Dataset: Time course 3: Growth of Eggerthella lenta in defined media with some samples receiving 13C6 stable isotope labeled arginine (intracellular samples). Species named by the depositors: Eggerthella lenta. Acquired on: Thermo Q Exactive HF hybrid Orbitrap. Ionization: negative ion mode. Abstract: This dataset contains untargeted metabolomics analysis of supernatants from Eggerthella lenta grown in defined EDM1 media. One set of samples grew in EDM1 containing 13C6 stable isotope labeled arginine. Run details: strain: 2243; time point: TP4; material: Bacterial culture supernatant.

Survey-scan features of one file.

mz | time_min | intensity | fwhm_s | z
123.9020 | 5.10 | 4.4e4 | 101 | -
187.9074 | 5.10 | 3.4e4 | 19 | -
236.9296 | 5.10 | 2.7e4 | 10 | -
189.9048 | 5.10 | 2.2e4 | 41 | -
183.9107 | 5.10 | 2.1e4 | 4 | -
218.0859 | 5.10 | 1.6e4 | 12 | -
112.0517 | 5.10 | 1.4e4 | 16 | -
277.8770 | 5.10 | 1.4e4 | 62 | -
187.8511 | 5.12 | 1.9e4 | 26 | -
189.8090 | 5.12 | 1.9e4 | 16 | -
214.9352 | 5.12 | 1.7e4 | 7 | -
212.1290 | 5.12 | 1.6e4 | 8 | -
236.1142 | 5.14 | 1.5e4 | 4 | -
130.0510 | 5.17 | 1.5e5 | 4 | -
87.0088 | 5.17 | 6.2e4 | 15 | -
140.9862 | 5.17 | 5.7e4 | 6 | -
214.9398 | 5.17 | 2.0e4 | 31 | -
146.9723 | 5.17 | 1.8e4 | 10 | -
190.9786 | 5.19 | 2.3e4 | 31 | -
195.8947 | 5.19 | 2.2e4 | 24 | -
192.9330 | 5.21 | 2.0e4 | 33 | -
116.9286 | 5.22 | 2.1e5 | 5 | -
118.0510 | 5.22 | 1.7e5 | 7 | -
119.0350 | 5.22 | 4.6e4 | 11 | -
229.8744 | 5.24 | 2.6e4 | 55 | -
297.8274 | 5.24 | 1.5e4 | 40 | -
116.0255 | 5.25 | 4.8e4 | 123 | -
326.8303 | 5.25 | 3.2e4 | 49 | -
187.8156 | 5.25 | 3.0e4 | 13 | -
112.9644 | 5.25 | 2.0e4 | 7 | -
364.8727 | 5.25 | 2.0e4 | 6 | -
190.8820 | 5.25 | 1.9e4 | 7 | -
263.8898 | 5.25 | 1.9e4 | 41 | -
190.9181 | 5.25 | 1.4e4 | 5 | -
375.8162 | 5.25 | 1.4e4 | 42 | -
205.9235 | 5.26 | 1.8e4 | 55 | -
113.0087 | 5.26 | 1.8e4 | 10 | -
111.0201 | 5.28 | 1.6e5 | 12 | -
118.0510 | 5.28 | 1.6e5 | 10 | -
240.9111 | 5.28 | 7.1e4 | 118 | -
104.0354 | 5.28 | 4.9e4 | 214 | -
141.0306 | 5.28 | 3.3e4 | 61 | -
179.9029 | 5.28 | 1.6e4 | 49 | -
161.0457 | 5.29 | 2.5e4 | 40 | -
261.8927 | 5.29 | 2.5e4 | 38 | -
138.9876 | 5.29 | 1.8e4 | 15 | -
186.8643 | 5.31 | 2.6e4 | 63 | -
146.0281 | 5.35 | 2.0e4 | 7 | -
91.0000 | 5.35 | 1.8e4 | 8 | -
165.0751 | 5.35 | 1.7e4 | 81 | -
170.9970 | 5.36 | 2.8e4 | 6 | -
242.0157 | 5.36 | 1.8e4 | 49 | -
145.0256 | 5.41 | 2.2e4 | 4 | -
113.0073 | 5.41 | 2.1e4 | 38 | -
116.9286 | 5.42 | 1.9e5 | 8 | -
190.9751 | 5.42 | 1.7e4 | 13 | -
271.9215 | 5.44 | 1.8e4 | 16 | -
89.0245 | 5.45 | 1.9e5 | 8 | -
146.9720 | 5.45 | 1.8e4 | 16 | -
92.9291 | 5.45 | 1.5e4 | 4 | -
61.9974 | 5.46 | 4.2e4 | 10 | -
187.9094 | 5.46 | 3.1e4 | 10 | -
88.0405 | 5.46 | 2.9e4 | 103 | -
212.1334 | 5.46 | 2.4e4 | 32 | -
189.9075 | 5.46 | 1.9e4 | 34 | -
156.0303 | 5.46 | 1.5e4 | 28 | -
189.8662 | 5.47 | 1.6e4 | 10 | -
118.0510 | 5.48 | 1.9e5 | 14 | -
203.1039 | 5.48 | 3.8e4 | 54 | -
193.0701 | 5.48 | 1.8e4 | 40 | -
146.9702 | 5.48 | 1.5e4 | 10 | -
140.9861 | 5.50 | 5.6e4 | 4 | -
131.0543 | 5.50 | 2.1e4 | 30 | -
387.8430 | 5.50 | 1.7e4 | 106 | -
116.9959 | 5.50 | 1.4e4 | 53 | -
151.0262 | 5.51 | 7.3e4 | 4 | -
226.0909 | 5.51 | 2.3e4 | 4 | -
112.9898 | 5.51 | 1.9e4 | 10 | -
136.9098 | 5.52 | 7.8e4 | 54 | -
236.9009 | 5.52 | 1.9e4 | 67 | -
116.9286 | 5.53 | 1.9e5 | 17 | -
248.0802 | 5.53 | 2.0e4 | 10 | -
146.9333 | 5.53 | 1.6e4 | 7 | -
357.8265 | 5.53 | 1.5e4 | 61 | -
386.8417 | 5.55 | 1.2e5 | 112 | -
140.9861 | 5.55 | 5.5e4 | 3 | -
191.9285 | 5.55 | 2.3e4 | 30 | -
112.9634 | 5.55 | 2.2e4 | 16 | -
214.8215 | 5.55 | 1.7e4 | 29 | -
197.9633 | 5.56 | 4.5e4 | 111 | -
130.0510 | 5.58 | 1.6e5 | 4 | -
117.0214 | 5.58 | 1.5e4 | 11 | -
116.0718 | 5.62 | 1.4e5 | 76 | -
146.0281 | 5.62 | 5.6e4 | 28 | -
189.8658 | 5.62 | 1.6e4 | 4 | -
133.0668 | 5.63 | 3.1e4 | 80 | -
130.0510 | 5.66 | 1.4e5 | 3 | -
114.0561 | 5.66 | 2.9e4 | 99 | -
185.9496 | 5.66 | 2.0e4 | 56 | -
146.9717 | 5.66 | 1.8e4 | 19 | -
117.0433 | 5.66 | 1.4e4 | 34 | -
175.9813 | 5.67 | 2.0e4 | 31 | -
61.9792 | 5.70 | 4.3e4 | 22 | -
118.0510 | 5.71 | 1.7e5 | 7 | -
61.9969 | 5.71 | 4.0e4 | 9 | -
192.9109 | 5.71 | 2.6e4 | 71 | -
91.0192 | 5.72 | 4.9e4 | 8 | -
212.1302 | 5.72 | 2.4e4 | 13 | -
90.9881 | 5.76 | 5.3e4 | 11 | -
212.0208 | 5.76 | 2.1e4 | 14 | -
189.8121 | 5.76 | 1.7e4 | 12 | -
89.0245 | 5.77 | 1.6e5 | 29 | -
130.0510 | 5.77 | 1.5e5 | 6 | -
148.0438 | 5.77 | 5.3e4 | 98 | -
187.8535 | 5.77 | 1.5e4 | 11 | -
140.9862 | 5.78 | 6.7e4 | 16 | -
84.0092 | 5.78 | 4.0e4 | 58 | -
101.9810 | 5.78 | 2.6e4 | 49 | -
167.8891 | 5.78 | 2.1e4 | 20 | -
63.9926 | 5.78 | 1.9e4 | 40 | -
91.0002 | 5.78 | 1.7e4 | 6 | -
190.9751 | 5.80 | 1.6e4 | 8 | -
486.7669 | 5.81 | 1.7e4 | 109 | -
150.0561 | 5.81 | 1.7e4 | 4 | -
187.9105 | 5.82 | 2.4e4 | 8 | -
112.9647 | 5.82 | 1.7e4 | 20 | -
189.8534 | 5.82 | 1.6e4 | 6 | -
187.8511 | 5.85 | 1.6e4 | 26 | -
160.8061 | 5.85 | 1.5e4 | 11 | -
162.8026 | 5.85 | 1.4e4 | 10 | -
116.9969 | 5.85 | 1.4e4 | 12 | -
94.9809 | 5.86 | 1.0e5 | 5 | -
187.8154 | 5.88 | 3.0e4 | 18 | -
191.9285 | 5.88 | 1.6e4 | 6 | -
146.9718 | 5.90 | 1.7e4 | 7 | -
105.9895 | 5.91 | 1.3e5 | 19 | -
61.9973 | 5.91 | 5.1e4 | 21 | -
212.1314 | 5.91 | 2.2e4 | 25 | -
111.0201 | 5.94 | 1.3e5 | 7 | -
264.9475 | 5.95 | 2.8e4 | 73 | -
91.0079 | 5.95 | 2.1e4 | 3 | -
112.9883 | 5.95 | 2.0e4 | 7 | -
118.0511 | 6.01 | 1.8e5 | 15 | -
91.0204 | 6.01 | 4.8e4 | 6 | -
339.8387 | 6.01 | 4.2e4 | 102 | -
91.0003 | 6.01 | 2.0e4 | 3 | -
140.9862 | 6.03 | 7.6e4 | 47 | -
187.8511 | 6.03 | 2.0e4 | 10 | -
191.9285 | 6.03 | 1.7e4 | 19 | -
130.0510 | 6.05 | 1.6e5 | 10 | -
111.0201 | 6.05 | 1.4e5 | 12 | -
136.9098 | 6.05 | 8.9e4 | 29 | -
129.9758 | 6.05 | 7.1e4 | 48 | -
330.8074 | 6.05 | 3.4e4 | 71 | -
178.0511 | 6.05 | 1.6e4 | 12 | -
146.9979 | 6.05 | 1.4e4 | 42 | -
240.1622 | 6.07 | 2.3e4 | 5 | -
189.8674 | 6.07 | 1.6e4 | 5 | -
146.9712 | 6.07 | 1.6e4 | 9 | -
146.9688 | 6.09 | 1.6e4 | 52 | -
187.8711 | 6.11 | 2.1e4 | 80 | -
376.8128 | 6.12 | 5.6e4 | 95 | -
91.0075 | 6.12 | 2.3e4 | 10 | -
170.9970 | 6.15 | 9.7e4 | 4 | -
119.9470 | 6.15 | 7.1e4 | 32 | -
187.9070 | 6.15 | 3.3e4 | 12 | -
119.0170 | 6.15 | 2.1e4 | 74 | -
189.9048 | 6.15 | 2.0e4 | 19 | -
178.9043 | 6.15 | 1.7e4 | 14 | -
214.1466 | 6.17 | 5.7e4 | 4 | -
162.8472 | 6.17 | 1.4e4 | 6 | -
267.0737 | 6.18 | 9.6e4 | 4 | 1
330.0699 | 6.18 | 1.6e4 | 4 | -
244.0720 | 6.18 | 1.5e4 | 3 | -
124.9840 | 6.20 | 7.2e4 | 3 | -
90.9880 | 6.20 | 5.2e4 | 14 | -
184.0324 | 6.20 | 1.8e4 | 3 | -
146.9329 | 6.20 | 1.6e4 | 37 | -
100.9050 | 6.20 | 1.5e4 | 8 | -
185.0358 | 6.21 | 2.8e4 | 3 | -
175.9813 | 6.21 | 2.0e4 | 7 | -
200.0234 | 6.22 | 1.6e4 | 28 | -
165.0226 | 6.23 | 1.0e5 | 75 | 1
187.8508 | 6.23 | 1.9e4 | 6 | -
130.0510 | 6.25 | 1.5e5 | 7 | -
219.0777 | 6.26 | 1.5e4 | 10 | -
285.2037 | 6.27 | 9.1e4 | 3 | -
148.9702 | 6.30 | 1.6e4 | 55 | -
189.8098 | 6.31 | 2.4e4 | 26 | -
85.0044 | 6.32 | 1.5e4 | 21 | -
187.9066 | 6.33 | 3.9e4 | 17 | -
129.0194 | 6.33 | 3.3e4 | 18 | -
160.8783 | 6.33 | 3.0e4 | 17 | -
212.8849 | 6.37 | 6.4e4 | 21 | -
408.8236 | 6.37 | 5.9e4 | 55 | 1
102.9569 | 6.37 | 5.1e4 | 36 | -
404.8468 | 6.37 | 1.6e4 | 10 | -
129.9758 | 6.38 | 7.8e4 | 25 | -
385.8740 | 6.38 | 2.7e4 | 49 | -
121.9441 | 6.38 | 2.6e4 | 40 | -
